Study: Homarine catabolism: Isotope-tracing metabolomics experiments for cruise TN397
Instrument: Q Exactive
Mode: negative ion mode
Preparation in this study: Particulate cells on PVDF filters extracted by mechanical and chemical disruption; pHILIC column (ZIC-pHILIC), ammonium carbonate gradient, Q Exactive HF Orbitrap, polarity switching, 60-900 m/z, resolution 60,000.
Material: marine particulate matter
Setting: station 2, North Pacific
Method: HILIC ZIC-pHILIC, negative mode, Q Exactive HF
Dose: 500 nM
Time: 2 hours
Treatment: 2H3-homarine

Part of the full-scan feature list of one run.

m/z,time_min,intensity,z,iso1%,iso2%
123.0189,7.99,7.0e4,-,-,-
80.9533,8.01,2.1e5,-,-,-
195.9973,8.02,2.4e5,-,-,-
80.9545,8.02,1.7e5,-,-,-
78.9552,8.02,1.5e5,-,-,-
80.7284,8.02,6.6e4,-,-,-
152.9949,8.04,3.1e5,-,-,-
197.9953,8.04,2.7e5,-,-,-
135.0302,8.06,8.5e4,-,-,-
157.0115,8.06,6.8e4,-,-,-
303.6813,8.07,1.2e5,-,-,-
76.0028,8.07,1.2e5,-,-,-
73.0157,8.07,6.6e4,-,-,-
102.0549,8.09,2.4e5,-,-,-
71.0127,8.09,8.4e4,-,-,-
202.0732,8.09,8.0e4,-,-,-
173.0925,8.10,1.7e5,-,-,-
266.0896,8.10,1.1e5,-,-,-
138.0188,8.10,9.5e4,-,-,-
114.9352,8.10,7.5e4,-,-,-
162.0777,8.10,7.4e4,-,-,-
305.6795,8.10,6.9e4,-,-,-
123.9196,8.10,4.3e4,-,-,-
267.0737,8.12,4.9e5,1,14,-
138.0220,8.12,1.1e5,-,-,-
95.0604,8.12,6.9e4,-,-,-
110.0430,8.13,6.8e4,-,-,-
129.0911,8.15,9.7e4,-,-,-
138.0299,8.15,8.3e4,-,-,-
218.8958,8.15,7.4e4,-,-,-
101.0232,8.15,5.9e4,-,-,-
184.8222,8.16,9.6e4,-,-,-
61.0047,8.16,6.6e4,-,-,-
92.0324,8.16,4.9e4,-,-,-
100.9845,8.18,9.7e4,-,-,-
161.0825,8.18,9.2e4,-,-,-
253.8836,8.18,8.8e4,-,-,-
146.0351,8.18,7.5e4,-,-,-
115.0753,8.19,3.0e5,-,-,-
165.0186,8.19,7.0e4,-,-,-
160.8421,8.19,7.0e4,-,-,-
332.8597,8.21,8.4e4,-,-,-
96.0079,8.21,7.9e4,-,-,-
151.0617,8.21,7.0e4,-,-,-
330.8616,8.21,6.5e4,-,-,-
255.8817,8.22,8.1e4,-,-,-
78.9657,8.24,7.3e4,-,-,-
154.0865,8.24,5.3e4,-,-,-
80.0106,8.25,6.2e4,-,-,-
76.0028,8.25,5.1e4,-,-,-
292.0047,8.27,7.6e4,-,-,-
158.0465,8.27,5.4e4,-,-,-
137.0459,8.27,4.4e4,-,-,-
122.0713,8.27,4.4e4,-,-,-
119.0604,8.28,9.0e4,-,-,-
133.0398,8.28,7.2e4,-,-,-
120.0193,8.28,5.2e4,-,-,-
200.0936,8.28,5.0e4,-,-,-
96.9763,8.30,4.7e5,-,-,-
213.0733,8.30,8.0e4,-,-,-
179.0567,8.30,4.8e4,-,-,-
148.0620,8.30,4.6e4,-,-,-
284.2678,8.31,6.9e4,-,-,-
214.0806,8.33,1.0e5,-,-,-
117.0910,8.33,7.0e4,-,-,-
61.0368,8.34,6.6e4,-,-,-
471.9433,8.34,5.8e4,-,-,-
101.0345,8.36,5.3e4,-,-,-
135.9441,8.39,4.3e5,-,-,-
210.0590,8.39,1.2e5,-,-,-
68.0242,8.39,5.2e4,-,-,-
91.0388,8.39,5.1e4,-,-,-
101.0596,8.41,2.0e5,-,-,-
61.0174,8.42,4.2e5,-,-,-
94.9307,8.42,4.8e4,-,-,-
211.9120,8.42,4.1e4,-,-,-
95.0276,8.42,4.1e4,-,-,-
99.0076,8.44,4.4e4,-,-,-
160.0620,8.45,5.8e4,-,-,-
82.9598,8.45,5.7e4,-,-,-
93.0195,8.45,5.5e4,-,-,-
129.0547,8.47,5.6e4,-,-,-
61.0365,8.48,5.9e4,-,-,-
183.9508,8.50,4.2e4,-,-,-
150.0300,8.50,4.1e4,-,-,-
136.0394,8.51,1.0e5,-,-,-
115.0389,8.51,6.8e4,-,-,-
92.0324,8.51,5.9e4,-,-,-
232.9500,8.51,4.3e4,-,-,-
132.0292,8.51,3.9e4,-,-,-
174.9060,8.53,1.5e5,-,-,-
176.9040,8.53,1.3e5,-,-,-
119.0240,8.53,7.3e4,-,-,-
133.0590,8.53,6.6e4,-,-,-
127.0502,8.53,6.2e4,-,-,-
135.9441,8.54,3.3e5,-,-,-
118.0400,8.54,2.5e5,-,-,-
157.0511,8.54,2.3e5,-,-,-
198.0780,8.54,1.1e5,-,-,-
216.0889,8.54,7.5e4,-,-,-
210.0782,8.54,6.9e4,-,-,-
136.8764,8.54,6.8e4,-,-,-
184.0620,8.54,6.4e4,-,-,-
135.9700,8.54,6.2e4,-,-,-
146.0350,8.54,5.9e4,-,-,-
185.0826,8.54,5.9e4,-,-,-
173.0460,8.54,5.8e4,-,-,-
108.0385,8.54,5.8e4,-,-,-
158.0716,8.54,5.1e4,-,-,-
174.0666,8.54,5.0e4,-,-,-
158.0463,8.54,4.5e4,-,-,-
116.0342,8.54,4.4e4,-,-,-
159.0669,8.56,1.9e5,-,-,-
187.0617,8.56,7.7e4,-,-,-
165.0774,8.56,5.8e4,-,-,-
200.0936,8.56,5.7e4,-,-,-
202.0731,8.56,5.6e4,-,-,-
239.1065,8.56,4.5e4,-,-,-
148.0620,8.56,4.5e4,-,-,-
156.0559,8.56,4.1e4,-,-,-
128.0091,8.56,3.9e4,-,-,-
99.0188,8.57,1.6e5,-,-,-
152.0456,8.57,7.1e4,-,-,-
193.0727,8.57,6.2e4,-,-,-
123.0189,8.57,5.9e4,-,-,-
164.0459,8.57,5.9e4,-,-,-
191.0567,8.57,5.5e4,-,-,-
74.9607,8.57,5.0e4,-,-,-
117.0189,8.57,4.4e4,-,-,-
188.0572,8.57,4.0e4,-,-,-
201.0776,8.57,3.9e4,-,-,-
132.0386,8.57,3.8e4,-,-,-
121.0509,8.59,2.8e5,-,-,-
140.0455,8.59,6.2e4,-,-,-
76.0028,8.59,6.1e4,-,-,-
98.0348,8.59,5.6e4,-,-,-
157.0112,8.59,4.1e4,-,-,-
249.1782,8.59,4.1e4,-,-,-
230.9520,8.59,4.0e4,-,-,-
171.1383,8.59,3.8e4,-,-,-
161.0456,8.60,7.5e4,-,-,-
123.0665,8.60,5.3e4,-,-,-
174.0778,8.60,5.2e4,-,-,-
110.0236,8.60,5.1e4,-,-,-
137.0459,8.60,4.8e4,-,-,-
183.0669,8.60,4.6e4,-,-,-
151.0617,8.60,4.3e4,-,-,-
179.0566,8.60,4.1e4,-,-,-
136.8907,8.63,1.5e5,-,-,-
79.9561,8.63,5.7e4,-,-,-
228.0697,8.63,5.0e4,-,-,-
146.0449,8.65,1.3e5,-,-,-
154.0865,8.65,4.4e4,-,-,-
185.9489,8.65,4.4e4,-,-,-
114.9351,8.65,4.3e4,-,-,-
167.0124,8.68,2.0e5,-,-,-
214.0804,8.68,7.0e4,-,-,-
164.0345,8.68,4.3e4,-,-,-
129.0295,8.68,3.9e4,-,-,-
61.0068,8.68,3.9e4,-,-,-
134.8936,8.70,4.2e5,-,-,-
167.8359,8.70,6.6e4,-,-,-
242.1036,8.70,5.5e4,-,-,-
187.0971,8.70,4.0e4,-,-,-
76.9868,8.71,2.1e5,-,-,-
169.8332,8.71,5.8e4,-,-,-
259.9789,8.71,4.2e4,-,-,-
126.0298,8.71,3.8e4,-,-,-
326.0068,8.73,5.8e4,-,-,-
174.0774,8.73,5.4e4,-,-,-
73.0157,8.73,5.1e4,-,-,-
104.0243,8.73,4.3e4,-,-,-
210.0783,8.73,4.3e4,-,-,-
195.0631,8.73,4.3e4,-,-,-
61.0165,8.74,4.8e5,-,-,-
324.0091,8.74,5.9e4,-,-,-
242.0780,8.74,5.3e4,-,-,-
261.9768,8.74,4.4e4,-,-,-
216.0289,8.76,1.0e5,-,-,-
178.0363,8.77,2.6e5,-,-,-
132.9533,8.77,1.6e5,-,-,-
138.8743,8.77,6.9e4,-,-,-
132.8668,8.79,7.6e4,-,-,-
181.0553,8.79,5.6e4,-,-,-
96.9205,8.79,5.4e4,-,-,-
278.0550,8.79,3.8e4,-,-,-
95.9790,8.80,4.8e5,-,-,-
122.0348,8.80,1.6e5,-,-,-
256.0594,8.80,8.8e4,-,-,-
188.0926,8.80,5.4e4,-,-,-
135.8938,8.80,5.1e4,-,-,-
140.0707,8.80,4.0e4,-,-,-
159.9046,8.80,3.9e4,-,-,-
211.9309,8.80,3.9e4,-,-,-
155.9103,8.82,1.8e5,-,-,-
136.8765,8.82,6.8e4,-,-,-
280.0595,8.82,4.9e4,-,-,-
130.9563,8.83,3.5e5,-,-,-
157.9074,8.83,1.5e5,-,-,-
312.9085,8.83,7.2e4,-,-,-
214.0802,8.83,5.2e4,-,-,-
407.1560,8.83,5.2e4,-,-,-
293.1762,8.83,4.2e4,-,-,-
218.0260,8.83,4.1e4,-,-,-
182.9294,8.85,6.8e4,-,-,-
239.1399,8.85,4.1e4,-,-,-
61.0174,8.86,4.5e5,-,-,-
245.0859,8.88,1.1e5,-,-,-
101.0232,8.89,7.9e4,-,-,-
196.0740,8.89,6.9e4,-,-,-
135.0553,8.89,3.9e4,-,-,-
92.9268,8.93,4.4e5,-,-,-
170.9961,8.93,7.8e4,-,-,-
160.0971,8.93,5.8e4,-,-,-
210.9313,8.94,3.6e5,-,-,-
332.9161,8.94,5.0e4,-,-,-
110.0430,8.94,4.3e4,-,-,-
96.9207,8.96,6.3e4,-,-,-
288.9090,8.96,6.3e4,-,-,-
150.0551,8.96,5.0e4,-,-,-
330.9192,8.97,9.9e4,-,-,-
258.9211,8.97,4.0e4,-,-,-
133.0145,8.99,6.2e4,-,-,-
73.0157,8.99,5.1e4,-,-,-
165.0774,8.99,4.6e4,-,-,-
214.0809,8.99,4.6e4,-,-,-
154.0171,9.00,3.3e5,-,-,-
175.0608,9.00,1.7e5,-,-,-
95.9790,9.02,4.3e5,-,-,-
270.1115,9.02,1.4e5,-,-,-
209.9338,9.02,1.1e5,-,-,-
155.0106,9.02,7.8e4,-,-,-
186.0182,9.03,1.3e5,-,-,-
286.9120,9.03,1.2e5,-,-,-
272.1086,9.03,5.4e4,-,-,-
182.0582,9.03,4.0e4,-,-,-
94.9239,9.05,3.8e5,-,-,-
188.0153,9.05,5.0e4,-,-,-
61.0050,9.05,3.9e4,-,-,-
196.0645,9.06,1.8e5,-,-,-
160.0620,9.06,4.9e4,-,-,-
179.0567,9.06,4.1e4,-,-,-
128.8911,9.09,4.5e5,-,-,-
96.9209,9.11,6.0e4,-,-,-
258.0985,9.11,5.7e4,-,-,-
248.7662,9.11,4.5e4,-,-,-
61.0166,9.12,4.3e5,-,-,-
130.8882,9.14,4.6e5,-,-,-
128.8911,9.15,4.1e5,-,-,-
247.0606,9.15,6.6e4,-,-,-
269.0547,9.15,4.5e4,-,-,-
208.1100,9.15,3.9e4,-,-,-
143.0452,9.15,3.8e4,-,-,-
94.9239,9.17,3.3e5,-,-,-
289.0698,9.19,5.1e5,1,13,33
76.9868,9.19,2.4e5,-,-,-
125.0346,9.19,1.1e5,-,-,-
84.0079,9.19,1.1e5,-,-,-
152.0456,9.19,6.5e4,-,-,-
94.0035,9.19,6.4e4,-,-,-
134.0713,9.19,6.0e4,-,-,-
98.0348,9.19,5.0e4,-,-,-
84.0272,9.19,4.8e4,-,-,-
96.9207,9.20,6.8e4,-,-,-
99.0188,9.22,1.3e5,-,-,-
253.0929,9.22,7.0e4,-,-,-
61.0013,9.25,1.2e5,-,-,-
412.1476,9.25,1.1e5,-,-,-
61.0272,9.25,5.4e4,-,-,-
76.0028,9.25,4.9e4,-,-,-
61.0268,9.28,4.0e4,-,-,-
87.9714,9.31,1.3e5,-,-,-
146.0543,9.31,4.6e4,-,-,-
110.9249,9.32,1.4e5,-,-,-
129.0547,9.32,3.8e4,-,-,-
259.1301,9.34,6.1e4,-,-,-
61.0166,9.39,3.0e5,-,-,-
248.0534,9.39,2.6e5,1,8,-
61.0175,9.39,1.8e5,-,-,-
257.9391,9.40,2.3e5,-,-,-
96.9208,9.40,6.6e4,-,-,-
137.0459,9.40,4.6e4,-,-,-
480.9093,9.40,4.4e4,-,-,-
92.9588,9.42,6.8e4,-,-,-
104.0243,9.45,7.3e4,-,-,-
161.0825,9.45,6.7e4,-,-,-
117.0195,9.45,4.6e4,-,-,-
195.0437,9.45,4.1e4,-,-,-
92.0242,9.46,5.0e5,1,5,-
91.0290,9.46,4.3e5,1,7,6
130.0400,9.46,2.6e5,-,-,-
122.0349,9.46,2.1e5,-,-,-
120.0192,9.46,5.8e4,-,-,-
133.0590,9.46,5.0e4,-,-,-
186.0434,9.46,4.9e4,-,-,-
150.0299,9.46,4.8e4,-,-,-
108.9008,9.46,4.3e4,-,-,-
182.0929,9.46,4.0e4,-,-,-
131.0353,9.48,2.7e5,-,-,-
66.0085,9.48,1.9e5,-,-,-
108.0192,9.48,1.2e5,-,-,-
99.0188,9.48,1.2e5,-,-,-
172.0277,9.48,1.2e5,-,-,-
80.0242,9.48,8.1e4,-,-,-
96.9210,9.48,7.8e4,-,-,-
160.0621,9.48,4.9e4,-,-,-
142.0401,9.48,4.1e4,-,-,-
158.0464,9.48,3.8e4,-,-,-
259.9362,9.51,8.1e4,-,-,-
78.9177,9.52,3.9e5,-,-,-
61.0270,9.52,4.0e4,-,-,-
91.0209,9.54,1.1e5,-,-,-
91.0290,9.56,2.9e5,-,-,-
152.9949,9.57,2.6e5,-,-,-
114.0549,9.57,1.4e5,-,-,-
136.8907,9.57,8.6e4,-,-,-
232.9244,9.57,7.3e4,-,-,-
94.9239,9.63,3.5e5,-,-,-
180.0659,9.63,5.7e4,-,-,-
92.9269,9.65,5.3e5,-,-,-
99.0188,9.71,1.2e5,-,-,-
164.0457,9.72,3.9e4,-,-,-
318.0611,9.74,7.0e4,-,-,-
282.0845,9.74,5.7e4,-,-,-
94.0035,9.76,3.8e4,-,-,-
91.0290,9.77,3.4e5,-,-,-
76.9688,9.77,2.1e5,-,-,-
174.0776,9.77,5.0e4,-,-,-
74.9390,9.79,3.3e5,-,-,-
61.0033,9.79,4.2e4,-,-,-
128.8911,9.80,4.5e5,-,-,-
106.9216,9.80,9.4e4,-,-,-
150.0551,9.80,4.5e4,-,-,-
160.0276,9.80,3.9e4,-,-,-
187.0970,9.83,7.3e4,-,-,-
280.0595,9.83,5.9e4,-,-,-
225.0890,9.83,4.2e4,-,-,-
61.0175,9.88,2.2e5,-,-,-
412.1475,9.91,9.8e4,-,-,-
450.1399,9.93,3.5e5,1,22,33
414.1634,9.93,2.0e5,1,17,-
110.9249,9.96,2.0e5,-,-,-
105.0182,9.98,7.9e4,-,-,-
99.0187,9.99,1.0e5,-,-,-
131.0007,9.99,4.3e4,-,-,-
143.0452,10.02,6.1e4,-,-,-
253.0929,10.04,1.0e5,-,-,-
184.0622,10.04,4.7e4,-,-,-
94.9239,10.05,3.4e5,-,-,-
135.0666,10.05,5.3e4,-,-,-
202.0403,10.07,8.9e4,-,-,-
168.0603,10.07,4.2e4,-,-,-
166.0633,10.08,1.2e5,-,-,-
204.0373,10.08,8.8e4,-,-,-
164.0379,10.10,4.2e4,-,-,-
110.9249,10.11,2.3e5,-,-,-
155.0106,10.11,1.3e5,-,-,-
185.0826,10.11,3.9e4,-,-,-
94.9239,10.13,3.4e5,-,-,-
838.6731,10.13,4.4e4,-,-,-
96.9843,10.13,3.9e4,-,-,-
99.0188,10.18,8.0e4,-,-,-
215.0325,10.21,4.6e4,-,-,-
99.0186,10.22,6.8e4,-,-,-
89.9685,10.24,5.3e5,-,-,-
187.0609,10.24,8.5e4,-,-,-
167.0124,10.25,2.9e5,-,-,-
183.9509,10.25,3.9e4,-,-,-
144.9690,10.27,2.7e5,-,-,-
99.0188,10.30,7.8e4,-,-,-
498.3258,10.31,4.2e4,-,-,-
839.3369,10.31,4.2e4,-,-,-
91.0290,10.33,3.2e5,-,-,-
327.1200,10.33,2.7e5,1,17,-
123.9482,10.33,2.4e5,-,-,-
283.1301,10.33,4.6e4,-,-,-
156.0558,10.33,4.3e4,-,-,-
194.8034,10.33,4.3e4,-,-,-
245.1142,10.38,7.0e4,-,-,-
216.0887,10.38,3.8e4,-,-,-
116.0010,10.42,5.0e4,-,-,-
837.0083,10.44,4.3e4,-,-,-
491.4884,10.47,6.2e4,-,-,-
498.9907,10.47,5.3e4,-,-,-
568.9963,10.48,5.6e4,-,-,-
302.9810,10.48,4.9e4,-,-,-
458.9957,10.48,4.1e4,-,-,-
127.0502,10.50,1.1e5,-,-,-
307.1036,10.50,4.6e4,-,-,-
94.9239,10.51,3.4e5,-,-,-
167.0202,10.51,1.7e5,-,-,-
99.0187,10.51,7.6e4,-,-,-
516.9911,10.51,6.9e4,-,-,-
358.9802,10.53,8.7e4,-,-,-
191.0557,10.53,7.1e4,-,-,-
694.6679,10.53,5.8e4,-,-,-
270.1116,10.53,5.7e4,-,-,-
567.9976,10.53,4.5e4,-,-,-
675.0022,10.53,3.9e4,-,-,-
66.0085,10.54,1.7e5,-,-,-
